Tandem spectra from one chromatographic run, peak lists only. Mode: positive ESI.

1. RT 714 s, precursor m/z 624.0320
Large, above 10% of base peak	622.029, 540.005
Small, below 10%	477.989, 558.015, 455.985, 475.992, 393.970, 415.971, 413.977, 541.007, 624.033, 351.960, 331.955

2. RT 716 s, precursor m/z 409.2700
Large, above 10% of base peak	169.025, 112.998, 184.982
Small, below 10%	172.990, 175.009, 172.006, 171.031, 146.965, 309.129, 153.002, 188.014, 173.008, 264.271, 94.990, 147.153, 241.074, 339.190, 151.019

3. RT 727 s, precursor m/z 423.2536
Large, above 10% of base peak	189.007, 185.012, 174.991, 158.996, 173.012, 116.973, 187.029, 170.994, 341.200, 184.987, 131.002, 241.073, 359.209, 167.037, 395.237, 199.001, 187.007, 199.028

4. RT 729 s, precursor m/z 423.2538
Large, above 10% of base peak	158.996, 173.011, 189.004, 341.198, 174.993, 170.996, 169.026, 184.985, 187.002, 199.026, 177.008, 145.015, 359.209, 199.003, 377.215, 181.051, 190.999, 201.000

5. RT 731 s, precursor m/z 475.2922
Large, above 10% of base peak	363.176, 475.291, 251.051, 307.115, 341.310, 252.054, 364.185, 209.021, 473.365, 473.264, 134.981, 77.073, 341.237, 365.186, 111.118, 136.067, 301.311, 342.309

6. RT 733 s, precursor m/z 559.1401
Large, above 10% of base peak	559.144, 288.011, 225.049, 287.009, 302.074, 215.891, 357.076, 462.380, 557.363, 207.037, 400.217, 250.179, 358.847, 371.110, 185.013, 301.090, 498.279, 333.212

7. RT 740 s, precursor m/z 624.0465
Large, above 10% of base peak	622.043, 540.018
Small, below 10%	477.998, 558.029, 393.979, 476.004, 455.997, 624.048, 415.980, 413.985

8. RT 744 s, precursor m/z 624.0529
Large, above 10% of base peak	622.050, 540.022
Small, below 10%	478.004, 558.034, 393.982, 476.008, 456.004, 413.989, 624.052, 415.985, 331.965

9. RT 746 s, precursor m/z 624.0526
Large, above 10% of base peak	622.049, 540.022
Small, below 10%	478.004, 558.034, 393.983, 476.007, 456.000, 624.051, 413.990, 415.984

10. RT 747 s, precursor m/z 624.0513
Large, above 10% of base peak	622.047, 540.020
Small, below 10%	478.003, 558.033, 393.981, 456.000, 476.007, 624.052, 331.963, 351.970, 413.987, 541.024, 415.985

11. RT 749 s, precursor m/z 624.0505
Large, above 10% of base peak	622.048, 540.021
Small, below 10%	478.002, 558.032, 393.981, 476.007, 456.000, 624.054, 415.984

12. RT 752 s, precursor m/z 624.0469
Large, above 10% of base peak	622.043, 540.018
Small, below 10%	477.999, 558.028, 393.980, 413.983, 455.998, 476.003, 624.048, 351.967

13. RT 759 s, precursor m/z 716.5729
Large, above 10% of base peak	264.271, 518.500, 252.272, 265.274, 282.282, 184.074, 537.514, 536.508
Small, below 10%	698.563, 520.514, 519.501, 272.261, 253.273, 506.499, 254.250, 247.245, 283.284, 521.521

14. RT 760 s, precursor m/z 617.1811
Large, above 10% of base peak	617.180, 540.009, 477.985, 558.020, 299.070, 615.481, 331.957, 455.993, 475.996, 289.949, 339.249, 186.966, 186.024, 243.943, 316.183, 285.952, 340.264, 288.904

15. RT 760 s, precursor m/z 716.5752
Large, above 10% of base peak	264.271, 252.273, 518.497, 184.075, 265.275, 506.500, 282.281, 519.504
Small, below 10%	537.517, 247.246, 253.274, 698.564, 272.258, 520.512, 507.501, 536.508, 699.570, 125.001

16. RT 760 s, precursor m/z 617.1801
Large, above 10% of base peak	617.179, 540.010, 477.994, 416.953, 615.485, 339.257, 558.020, 608.033, 329.982, 455.998, 485.135, 162.915, 449.057, 475.992, 310.939, 421.205, 602.035, 183.081

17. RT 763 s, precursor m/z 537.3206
Large, above 10% of base peak	537.321, 497.292, 264.273
Small, below 10%	365.027, 85.975, 184.087, 356.022, 188.940, 395.092, 481.274, 173.015, 438.321, 181.006, 271.113, 178.868, 210.922, 265.941, 293.152

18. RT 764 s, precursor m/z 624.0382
Large, above 10% of base peak	622.033, 540.008
Small, below 10%	477.991, 558.019, 455.990, 475.998, 413.979, 393.973, 624.036, 331.958

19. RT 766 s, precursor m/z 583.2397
Large, above 10% of base peak	583.239, 581.356, 184.072, 558.018
Small, below 10%	560.017, 242.873, 189.020, 156.969, 193.024, 292.948, 539.307, 120.010, 321.239, 173.040, 456.987, 167.999, 243.952, 512.668

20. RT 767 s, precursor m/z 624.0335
Large, above 10% of base peak	622.029, 540.005
Small, below 10%	477.988, 393.970, 558.015, 475.993, 624.033, 455.985, 413.975, 415.971, 289.941

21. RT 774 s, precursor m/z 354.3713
Large, above 10% of base peak	354.371, 184.073, 284.292, 115.961, 186.189, 285.295, 256.265, 125.001
Small, below 10%	140.998, 90.065, 198.993, 181.048, 230.162, 286.301, 214.259, 223.885, 272.149, 287.884

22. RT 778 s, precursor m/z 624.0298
Large, above 10% of base peak	622.026, 540.003
Small, below 10%	477.988, 558.014, 475.991, 413.975, 393.969, 455.986, 624.032, 415.972, 331.953, 351.959, 541.006

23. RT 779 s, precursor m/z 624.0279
Large, above 10% of base peak	622.025, 540.002
Small, below 10%	477.984, 558.011, 455.981, 393.966, 475.990, 624.028, 331.950, 415.968, 413.973, 351.955, 289.940

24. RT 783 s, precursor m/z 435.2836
Large, above 10% of base peak	169.025, 113.000, 140.997
Small, below 10%	158.962, 185.006, 266.290, 177.041, 333.222, 271.161, 167.007, 267.076, 183.069, 420.214, 113.964, 154.999, 174.997, 170.025, 184.069

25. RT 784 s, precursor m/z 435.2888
Large, above 10% of base peak	169.026, 113.001, 139.018
Small, below 10%	151.021, 157.085, 149.142, 185.007, 351.790, 184.885, 229.043, 235.203, 155.020, 266.295, 165.139, 129.102, 173.010, 174.990, 258.038

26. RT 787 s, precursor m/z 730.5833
Large, above 10% of base peak	184.076, 339.292, 340.297
Small, below 10%	95.085, 589.560, 268.298, 337.277, 728.524, 341.307, 146.990, 308.291, 125.093, 266.286, 117.097, 86.947, 93.073, 109.102, 448.658

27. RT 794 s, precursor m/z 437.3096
Large, above 10% of base peak	169.028, 113.002, 170.036, 185.012
Small, below 10%	191.004, 140.027, 176.988, 422.293, 186.997, 75.095, 116.983, 155.942, 140.970, 337.183, 104.114, 151.015, 434.384, 132.009

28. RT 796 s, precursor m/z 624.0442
Large, above 10% of base peak	622.042, 540.017
Small, below 10%	477.998, 558.028, 455.994, 393.978, 624.046, 476.002, 413.985, 415.979, 351.966, 331.961

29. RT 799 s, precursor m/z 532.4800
Large, above 10% of base peak	532.479, 270.973, 530.776, 162.912, 251.056, 195.071, 204.941, 210.943, 348.731, 364.230
Small, below 10%	307.118, 486.376, 161.133, 197.025, 327.260, 318.105, 530.382, 250.275

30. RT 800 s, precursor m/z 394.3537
Large, above 10% of base peak	394.354, 134.099
Small, below 10%	323.268, 322.262, 324.270, 135.103, 173.015, 174.993, 184.081, 119.078, 158.995, 133.124, 106.068, 282.218, 119.904, 156.982, 349.230, 217.817

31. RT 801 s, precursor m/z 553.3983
Large, above 10% of base peak	313.188, 553.400, 264.271, 314.190, 282.286, 263.200, 265.270, 265.292, 60.071, 212.928, 312.176, 341.147, 252.277, 280.275
Small, below 10%	207.140, 427.522, 93.064, 190.907

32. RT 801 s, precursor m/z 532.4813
Large, above 10% of base peak	532.478, 262.259, 264.273, 105.003, 146.912, 308.119, 134.980, 157.036
Small, below 10%	251.194, 517.239, 326.074, 303.008, 280.263, 530.963, 270.972, 132.130, 280.078, 395.104

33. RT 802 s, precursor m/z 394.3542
Large, above 10% of base peak	394.354, 134.099
Small, below 10%	323.267, 322.258, 135.102, 324.267, 282.227

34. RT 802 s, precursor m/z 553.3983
Large, above 10% of base peak	313.186, 553.403, 318.303, 282.287, 538.531, 315.192, 300.293, 314.186, 264.270, 432.827, 497.286, 550.635, 216.937, 256.263, 313.821, 379.085, 172.805, 200.948

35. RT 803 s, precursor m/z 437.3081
Large, above 10% of base peak	169.030, 113.002, 184.891, 394.357, 284.832, 157.844, 138.138, 185.020, 269.155, 435.335, 167.017, 267.297, 161.004, 216.188, 395.370, 416.261, 107.966, 214.255

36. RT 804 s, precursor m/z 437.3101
Large, above 10% of base peak	169.027, 113.002, 170.032, 168.005, 336.139, 151.012, 154.032, 266.284, 157.011, 131.002, 371.204
Small, below 10%	130.963, 149.028, 158.197, 346.251, 131.836, 267.290, 139.018

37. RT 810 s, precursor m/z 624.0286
Large, above 10% of base peak	622.025, 540.001
Small, below 10%	477.985, 558.013, 475.988, 393.969, 624.027, 455.986, 413.974, 415.970, 541.003

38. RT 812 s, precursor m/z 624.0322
Large, above 10% of base peak	622.029, 540.006
Small, below 10%	477.989, 558.017, 393.970, 475.991, 541.006, 624.033, 413.976, 455.986

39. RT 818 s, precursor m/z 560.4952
Large, above 10% of base peak	560.494
Small, below 10%	519.255, 414.848, 557.907, 283.126, 186.014, 191.033, 356.060, 558.433, 525.298, 143.979, 235.191, 558.076, 362.200, 405.220, 212.058, 128.109, 151.072

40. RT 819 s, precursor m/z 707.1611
Large, above 10% of base peak	707.161, 184.073, 357.060, 223.063, 343.016, 356.066, 473.155, 299.064, 226.040, 430.079, 359.024
Small, below 10%	301.055, 358.059, 623.408, 355.066, 345.170, 133.012, 286.999

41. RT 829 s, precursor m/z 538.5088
Large, above 10% of base peak	264.264, 265.267, 282.274, 252.264
Small, below 10%	522.512, 283.277, 266.274, 256.258, 284.288, 520.498

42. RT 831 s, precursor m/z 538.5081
Large, above 10% of base peak	264.264, 265.266, 282.273, 252.263
Small, below 10%	283.276, 284.288, 266.276, 522.514, 256.257, 253.266, 520.498

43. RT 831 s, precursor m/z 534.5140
Large, above 10% of base peak	264.263, 282.274, 252.263
Small, below 10%	520.497, 278.279, 266.272

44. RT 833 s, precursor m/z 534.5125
Large, above 10% of base peak	264.262, 282.275, 252.264
Small, below 10%	278.278, 502.485, 256.257, 279.279, 264.164, 520.497

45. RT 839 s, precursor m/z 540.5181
Large, above 10% of base peak	264.262, 282.267, 265.262, 284.287, 266.272, 283.273, 522.509
Small, below 10%	256.258, 252.260, 302.299, 373.223, 137.128, 257.259, 267.274, 96.077, 523.511, 253.257, 280.254

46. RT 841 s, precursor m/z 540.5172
Large, above 10% of base peak	264.260, 282.270, 265.261, 522.507, 266.271, 252.259, 284.285, 256.258, 283.271
Small, below 10%	523.505, 520.504, 506.505, 537.377, 540.521, 458.385, 158.968, 494.282, 197.802

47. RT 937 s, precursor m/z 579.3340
Large, above 10% of base peak	579.340, 341.142, 158.957, 222.006, 146.912, 255.055, 372.248, 107.973, 374.230, 376.128, 180.980, 313.155, 273.175, 327.224, 298.020, 301.175, 367.150, 501.296

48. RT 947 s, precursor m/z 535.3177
Large, above 10% of base peak	535.318, 162.050, 258.107
Small, below 10%	353.991, 158.963, 366.011, 437.063, 184.885, 325.205, 399.040, 271.150, 284.810, 180.974, 301.247, 533.328, 329.226, 343.214, 445.267

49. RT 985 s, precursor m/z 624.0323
Large, above 10% of base peak	622.029, 540.006
Small, below 10%	477.988, 558.016, 393.970, 415.970, 475.991, 624.032, 455.985

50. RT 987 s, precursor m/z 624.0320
Large, above 10% of base peak	622.029, 540.005
Small, below 10%	477.990, 558.015, 393.970, 475.992, 624.032, 455.985, 413.976, 415.970

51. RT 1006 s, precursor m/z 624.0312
Large, above 10% of base peak	622.029, 540.004
Small, below 10%	477.987, 558.014, 393.969, 475.992, 455.985, 624.032, 413.976

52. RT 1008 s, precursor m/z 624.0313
Large, above 10% of base peak	622.029, 540.004
Small, below 10%	477.988, 558.014, 475.991, 393.969, 455.985, 624.031

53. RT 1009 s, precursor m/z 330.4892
Large, above 10% of base peak	208.883, 190.870, 172.861, 226.892, 218.868, 200.866, 202.870, 246.861, 156.868, 282.883, 236.879, 201.866, 264.874, 215.904, 219.866, 254.888, 292.808, 128.869

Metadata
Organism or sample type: Homo sapiens
Instrument: maXis
Study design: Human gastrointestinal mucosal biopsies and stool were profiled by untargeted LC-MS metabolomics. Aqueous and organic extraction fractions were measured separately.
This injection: method: aqueous extract, maXis; material: gastrointestinal mucosal biopsy or stool
Dataset: Human dataset
